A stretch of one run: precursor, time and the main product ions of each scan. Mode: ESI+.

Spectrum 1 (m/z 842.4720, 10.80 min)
842.4724(100)
763.3290(9)
663.8649(6)
297.1507(6)
100.1132(5)
263.9796(4)
671.5407(4)
755.3357(4)
269.1586(3)
69.0340(3)
821.3937(3)
483.3776(3)
493.2546(2)
631.7374(2)
775.1228(2)
249.1570(2)
594.3359(2)
708.4492(2)
799.9305(2)
821.9067(2)
316.1963(2)
387.1450(2)
477.7494(2)
544.3523(2)
571.2813(2)
602.3482(2)
702.0541(2)
760.3129(2)
779.3414(2)
796.2331(2)
802.8378(2)
297.1806(2)
643.3610(2)
409.7739(2)
473.2174(2)
560.0673(2)

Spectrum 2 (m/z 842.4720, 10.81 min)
842.4677(100)
761.3179(6)
572.3412(5)
574.6385(4)
424.0690(3)
560.9421(3)
760.3233(3)
661.5953(3)
671.2755(3)
403.1555(3)
581.4070(3)
99.0970(2)
528.1212(2)
276.1544(2)
636.6512(2)
487.1840(2)
189.1314(2)
298.1915(2)
438.1421(2)
799.5082(2)
634.4180(2)
751.2156(2)
686.2033(2)
269.1905(1)
838.4663(1)
211.1086(1)
283.2690(1)
369.1422(1)
427.7180(1)
530.1107(1)
607.2976(1)
832.0360(1)
366.4044(1)
515.0377(1)
279.0692(1)
643.3074(1)

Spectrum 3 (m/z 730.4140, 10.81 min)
105.0698(100)
254.1488(51)
232.1350(39)
688.3891(37)
166.0905(33)
730.4195(29)
369.1920(20)
297.1873(18)
622.3510(18)
548.3488(16)
251.1422(15)
195.0994(14)
221.1375(13)
329.1812(13)
443.1323(12)
451.2324(12)
297.1575(12)
237.1322(12)
569.6273(11)
360.7039(11)
401.2159(10)
641.4066(10)
361.2035(10)
454.5303(10)
617.8542(10)
645.3937(10)
406.1754(10)
671.3588(10)
158.0881(9)
347.1863(9)
418.2636(9)
555.3129(9)
718.1286(9)
133.0877(9)
89.0574(9)
106.0709(9)

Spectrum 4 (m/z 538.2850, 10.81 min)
105.0717(100)
106.0783(56)
521.4529(50)
283.0362(45)
339.1973(44)
340.2063(43)
495.2975(43)
497.3424(40)
319.1313(36)
522.4689(36)
188.1350(35)
392.1754(35)
342.8105(32)
402.3421(32)
451.2318(31)
497.2933(31)
369.2282(30)
255.1553(29)
256.2611(29)
280.1595(29)
323.2035(29)
485.3798(29)
114.0518(28)
189.1044(28)
409.2562(28)
498.3259(28)
267.1021(26)
281.2313(26)
330.1756(26)
457.0664(26)

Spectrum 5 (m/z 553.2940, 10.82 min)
385.1763(100)
105.0731(63)
354.1488(53)
547.5537(44)
117.0951(42)
239.0598(40)
411.1516(32)
264.1396(31)
293.1875(31)
375.6901(31)
401.1478(31)
211.1144(28)
330.1581(28)
237.1298(27)
352.1274(27)
418.3383(27)
420.2913(27)
519.3347(27)
129.0655(25)
223.1785(25)
310.1973(25)
313.0380(24)
343.1990(24)
432.1867(24)
174.0935(23)

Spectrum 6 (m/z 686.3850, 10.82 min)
105.0699(100)
658.8983(46)
210.1161(32)
133.0854(29)
166.0965(27)
106.0740(26)
527.2979(21)
299.1377(20)
197.1448(20)
641.4410(19)
620.9194(19)
465.8158(18)
313.1772(16)
264.1398(15)
385.1749(14)
232.1246(14)
182.1286(14)
405.2019(13)
500.2908(13)
309.1959(12)
227.1252(12)
231.1208(12)
602.4830(12)
122.0654(12)
209.1290(12)
479.2451(12)
375.2037(11)
647.1099(11)
151.0831(10)
210.1380(10)
290.2111(10)
522.5966(10)
645.3586(10)

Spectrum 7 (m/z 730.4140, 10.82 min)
105.0702(100)
316.6813(28)
210.1129(26)
188.1009(23)
369.2005(18)
369.1871(17)
106.0741(17)
89.0604(15)
283.1813(13)
254.1455(12)
668.8898(11)
264.1489(11)
133.0922(11)
701.3908(11)
210.1229(9)
232.1205(9)
571.3004(9)
308.1790(9)
385.1768(8)
330.6791(8)
595.3362(8)
166.0915(8)
131.0907(7)
322.1819(7)
617.3395(7)
561.0593(7)
328.2083(7)
211.1119(6)
688.3553(6)
122.0626(6)
329.1750(6)
295.1823(6)
344.1931(6)

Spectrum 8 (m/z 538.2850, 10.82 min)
385.1859(100)
497.2903(66)
103.0573(58)
105.0689(57)
100.1151(43)
206.1974(40)
498.3136(37)
256.2704(36)
419.2138(36)
535.3251(36)
405.2675(35)
183.1779(34)
521.4265(34)
529.8102(32)
426.2768(30)
414.8289(27)
476.3328(27)
521.2842(27)
107.0898(25)
323.1595(25)
457.0777(25)
480.6729(25)
188.0974(24)
340.2321(24)
457.1602(24)
286.1406(23)
355.2303(23)
387.1940(23)
498.3610(23)

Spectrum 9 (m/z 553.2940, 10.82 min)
385.1766(100)
211.1163(34)
293.1597(30)
303.1420(24)
216.1112(24)
247.1336(22)
157.0921(20)
172.1210(20)
254.1494(20)
521.2596(18)
442.2444(17)
105.0770(17)
95.0405(17)
464.7563(17)
105.0719(17)
173.0818(16)
182.0383(15)
251.1367(15)
401.9719(15)
253.1396(14)
253.1885(14)
297.1899(14)
360.6959(14)
175.1304(14)
279.2013(14)
453.2773(14)

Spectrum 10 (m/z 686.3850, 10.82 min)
105.0708(100)
188.1029(37)
106.0725(26)
686.3880(18)
641.4111(17)
641.4395(17)
195.1020(15)
213.0948(12)
166.0896(12)
228.1636(12)
517.0803(11)
228.1730(11)
375.2311(10)
647.3192(10)
144.0750(10)
314.1835(10)
210.1119(9)
662.8202(9)
247.1255(8)
295.1738(8)
624.3087(8)
386.1621(7)
659.0219(7)
337.1877(7)
393.1990(7)
552.2966(7)
122.0649(7)
131.0849(7)
572.0286(7)
670.4310(6)
530.5976(6)
200.1413(6)
279.2135(6)
303.2412(6)
295.1612(6)

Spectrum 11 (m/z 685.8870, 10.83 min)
105.0708(100)
210.1189(14)
640.4185(14)
166.0878(14)
144.0766(10)
188.1001(9)
133.0860(8)
308.1747(6)
106.0773(6)
196.1380(6)
641.4266(6)
645.4863(4)
327.1919(4)
210.1116(4)
225.1336(3)
624.8429(3)
286.1600(3)
89.0634(3)
215.1456(3)
541.2685(3)
669.2265(3)
396.2279(3)
175.1020(2)
221.1386(2)
103.0568(2)
382.7317(2)
615.9673(2)
177.1111(2)
300.1654(2)
493.1655(2)
582.4004(2)
505.2589(2)

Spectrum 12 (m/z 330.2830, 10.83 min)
149.0245(100)
330.2798(21)
189.1073(10)
289.2542(6)
105.0705(5)
313.1978(5)
233.2123(4)
273.2452(4)
289.2743(4)
197.0970(4)
145.1016(4)
265.1627(3)
289.1615(3)
95.0862(3)
227.1446(3)
290.2772(3)
303.1985(3)
160.1190(3)
244.1886(3)
268.2542(3)
184.1151(3)
218.1925(3)
185.0945(3)
247.1674(3)
301.1837(3)
136.9325(3)
203.0885(3)
267.1812(3)
148.1136(3)
193.1686(3)
225.0952(3)
239.1363(3)
272.1797(3)
297.2112(3)
195.9033(2)
207.8927(2)

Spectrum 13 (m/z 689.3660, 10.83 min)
105.0713(100)
637.8879(95)
655.3118(89)
133.0906(84)
590.1260(84)
157.0902(68)
402.6942(57)
649.3658(57)
600.3278(53)
313.1819(51)
443.4706(48)
486.7710(48)
649.3350(48)
156.1053(47)
529.9913(47)

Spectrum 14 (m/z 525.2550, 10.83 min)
385.1862(100)
507.8122(81)
325.1834(52)
443.1519(37)
489.8204(27)
326.1844(23)
245.0631(22)
444.1532(21)
133.0829(20)
485.2006(19)
344.2211(18)
489.3161(18)
211.1268(17)
410.3075(17)
124.0871(16)
139.1404(16)
308.1616(16)
317.1587(16)
267.1108(15)
467.3200(15)
256.0605(14)
466.2436(13)
493.7623(13)
105.0676(13)
147.0852(13)
308.1500(13)
327.1627(12)
388.2335(12)
442.8219(12)
443.4015(12)
490.3191(12)
386.1854(12)
442.1568(12)
464.7097(12)
322.2037(11)

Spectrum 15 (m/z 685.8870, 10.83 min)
105.0705(100)
133.0870(12)
144.0739(12)
188.1028(10)
210.1227(7)
641.4230(7)
166.0972(6)
685.8793(6)
166.0894(5)
89.0634(5)
177.1135(5)
360.2113(4)
209.1377(4)
131.0972(4)
338.6882(3)
640.4199(3)
251.1369(3)
294.1792(3)
254.1413(3)
106.0696(3)
210.1093(3)
316.1715(3)
214.1454(3)
316.6770(3)
106.0798(2)
204.1040(2)
166.0831(2)
521.2878(2)

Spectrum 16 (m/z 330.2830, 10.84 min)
149.0214(100)
149.0294(68)
189.0948(21)
248.0367(20)
235.1171(20)
267.1467(14)
330.2801(14)
225.0837(13)
197.1007(12)
214.0965(12)
300.1778(12)
257.1683(10)
260.2190(9)
131.0785(9)
157.1004(9)
189.0765(8)
312.1662(8)
169.1039(8)
184.1241(8)
213.1296(8)
258.2242(8)
285.1832(8)
286.2503(8)
143.0805(7)
245.2223(7)
249.1758(7)
283.0934(7)
223.1095(7)
226.0899(7)
284.1771(7)
146.0968(7)
173.0952(6)
182.1087(6)
191.1700(6)
228.1041(6)
245.2047(6)

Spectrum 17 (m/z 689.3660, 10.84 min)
664.3469(100)
105.0706(83)
133.0808(83)
663.3562(82)
118.0959(66)

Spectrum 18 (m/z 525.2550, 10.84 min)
385.1722(100)
443.1542(66)
489.3159(56)
177.1160(55)
385.1992(43)
525.2542(40)
124.0800(39)
318.2679(37)
89.0605(35)
327.1724(34)
309.2831(33)
385.2522(33)
343.2053(32)
387.1862(32)
492.2941(30)
141.0665(29)
249.1703(29)
402.9344(29)
400.1194(28)
71.0879(27)
211.1243(27)
327.2026(27)
380.8672(27)
508.3667(27)
291.1964(26)
381.1758(26)
463.7487(26)
513.7093(26)
310.1820(24)

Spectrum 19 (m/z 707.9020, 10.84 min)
105.0703(100)
188.1051(15)
144.0738(13)
210.1150(11)
232.1306(10)
166.0959(9)
166.0859(8)
707.9031(7)
666.8646(6)
103.0564(6)
254.1452(6)
89.0613(6)
177.1149(5)
595.3295(4)
133.0841(4)
701.3914(4)
248.1370(4)
338.1799(3)
657.3682(3)
613.3470(3)
329.1868(3)
647.8650(3)
294.1667(3)
144.0833(3)
106.0670(3)
133.0943(3)
595.8400(3)
189.1147(2)
264.1403(2)
360.2110(2)
316.1714(2)
308.1611(2)

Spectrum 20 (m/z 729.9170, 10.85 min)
105.0685(100)
105.0755(78)
144.0752(37)
188.1082(33)
210.1162(32)
166.0900(32)
232.1310(25)
329.1942(23)
188.0982(16)
269.1543(14)
729.9135(13)
617.3425(10)
617.8495(10)
89.0619(10)
106.0727(10)
618.3571(10)
251.1454(9)
688.8912(9)
278.1446(8)
282.2004(8)
688.3745(8)
327.1734(8)
106.0798(8)
225.1284(7)
256.1384(7)
173.1038(7)
254.1449(7)
276.1569(7)
688.3969(7)
177.1152(7)
669.3677(6)
298.1658(6)
144.0867(6)
287.1501(6)
133.0806(5)
659.3666(5)

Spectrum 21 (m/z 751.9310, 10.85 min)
105.0710(100)
751.9402(52)
710.3895(29)
188.0998(29)
232.1283(27)
166.0901(23)
133.0844(22)
232.1406(21)
254.1528(17)
276.1532(16)
329.1859(16)
691.4006(14)
210.1135(14)
210.1263(13)
177.1132(12)
144.0755(10)
617.8526(10)
308.6740(10)
254.1413(9)
710.8787(9)
743.4020(9)
89.0631(8)
587.3378(8)
477.2805(7)
415.2368(7)
131.0758(7)
640.3664(6)
133.1001(6)
330.1884(6)
361.2119(6)
296.2985(5)
691.8862(5)
121.0651(5)
166.0804(5)
701.3932(5)

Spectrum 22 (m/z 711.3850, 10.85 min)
711.3932(100)
652.3387(1)
315.1778(1)
564.8109(1)
449.7503(1)
666.3642(1)

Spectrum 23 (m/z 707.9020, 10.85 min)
105.0704(100)
210.1136(14)
144.0755(11)
166.0899(11)
188.1036(10)
133.0865(9)
232.1274(8)
254.1429(6)
666.3724(6)
106.0768(5)
360.2027(4)
595.3418(4)
701.3854(4)
338.1911(4)
103.0538(4)
329.1942(4)
666.8724(3)
657.3567(3)
276.1599(3)
89.0608(3)
338.1771(3)
707.8936(3)
226.1183(3)
286.1722(2)
225.1317(2)
248.1346(2)
253.1565(2)
117.0960(2)
675.8867(2)
251.1404(2)

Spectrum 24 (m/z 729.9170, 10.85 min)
105.0719(100)
188.1013(17)
144.0755(16)
729.9108(15)
166.0883(14)
133.0886(11)
210.1162(11)
232.1274(9)
688.3778(8)
688.8827(7)
221.1383(6)
669.3748(5)
329.1840(5)
177.1133(5)
608.8873(4)
225.1284(4)
435.2217(4)
219.0506(4)
106.0732(4)
617.8626(4)
338.6911(3)
276.1729(3)
329.1975(3)
251.1601(3)
701.3951(3)
89.0645(3)
338.1878(3)
269.1409(2)
385.1870(2)
204.1158(2)
316.1738(2)
134.0942(2)
254.1418(2)
276.1563(2)
234.1161(2)
360.2053(2)

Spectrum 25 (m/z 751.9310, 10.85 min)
105.0694(100)
751.9355(47)
210.1147(43)
188.1025(38)
232.1309(34)
133.0874(34)
254.1432(31)
166.0907(31)
144.0747(21)
360.1996(17)
286.1566(17)
225.1278(16)
639.8651(16)
710.3997(15)
691.8763(12)
639.3619(11)
382.2084(10)
710.3795(9)
744.4286(9)
329.1904(9)
144.0865(9)
445.2758(9)
710.8893(9)
322.1780(8)
373.2287(8)
131.0825(7)
385.1995(7)
270.1409(6)
269.1590(6)
745.4236(6)
256.1372(6)
677.3721(6)
640.3727(5)
701.3997(5)
89.0675(5)
587.8418(5)

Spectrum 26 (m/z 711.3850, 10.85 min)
711.3926(100)
685.8594(1)
352.2055(1)
315.1945(1)
249.1568(1)
243.1213(1)
612.0720(1)
357.2190(1)

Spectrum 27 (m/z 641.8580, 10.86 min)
105.0702(100)
196.1312(5)
106.0731(5)
214.1444(3)
188.1020(3)
103.0536(3)
166.0890(3)
144.0763(3)
210.1165(3)
177.1158(2)

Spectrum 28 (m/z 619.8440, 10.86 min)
105.0703(100)
106.0742(6)
144.0773(4)
619.8349(4)
188.1100(3)
103.0525(2)

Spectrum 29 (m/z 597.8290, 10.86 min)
105.0701(100)
106.0741(5)
597.8209(4)
144.0764(3)
103.0557(3)

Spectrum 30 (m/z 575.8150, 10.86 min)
105.0703(100)
106.0718(4)
106.0782(2)
575.8079(2)
133.0877(2)
144.0713(2)
79.0592(2)

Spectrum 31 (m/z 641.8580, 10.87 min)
105.0699(100)
144.0756(4)
106.0728(4)
166.0899(4)
196.1315(3)
214.1434(3)
197.1296(2)
188.1025(2)

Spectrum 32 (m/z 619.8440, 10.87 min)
105.0700(100)
106.0726(4)
144.0762(4)
103.0553(3)

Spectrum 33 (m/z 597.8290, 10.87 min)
105.0699(100)
106.0702(5)
103.0554(4)
106.0790(3)

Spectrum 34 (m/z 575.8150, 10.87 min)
105.0700(100)
106.0739(8)
575.8087(7)
144.0790(4)
103.0559(3)
77.0424(2)

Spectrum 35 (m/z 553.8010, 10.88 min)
105.0701(100)
106.0748(6)
103.0544(4)
251.1447(3)
89.0592(2)

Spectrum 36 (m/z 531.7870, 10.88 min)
105.0704(100)
531.7810(13)
106.0762(9)
251.1406(6)
290.1183(6)
166.1007(4)
404.7635(2)
235.2080(2)

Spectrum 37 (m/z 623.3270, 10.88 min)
597.3325(100)
597.3116(66)

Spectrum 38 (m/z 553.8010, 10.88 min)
105.0697(100)
106.0765(4)
103.0555(4)
106.0700(3)
385.1765(2)

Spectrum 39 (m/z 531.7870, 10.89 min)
105.0703(100)
290.1166(16)
106.0724(8)
531.7892(4)
103.0543(2)
188.0946(2)
79.0576(2)
106.0784(2)
144.0754(2)

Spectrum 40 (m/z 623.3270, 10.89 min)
111.0497(100)

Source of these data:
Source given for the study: cover crops
Study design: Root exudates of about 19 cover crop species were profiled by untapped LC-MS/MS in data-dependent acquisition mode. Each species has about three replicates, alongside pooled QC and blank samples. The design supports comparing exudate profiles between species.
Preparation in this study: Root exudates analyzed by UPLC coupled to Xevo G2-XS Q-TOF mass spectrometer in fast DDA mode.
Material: root exudate
Project: CoverCrop RootExudates LCMS/MS DDA
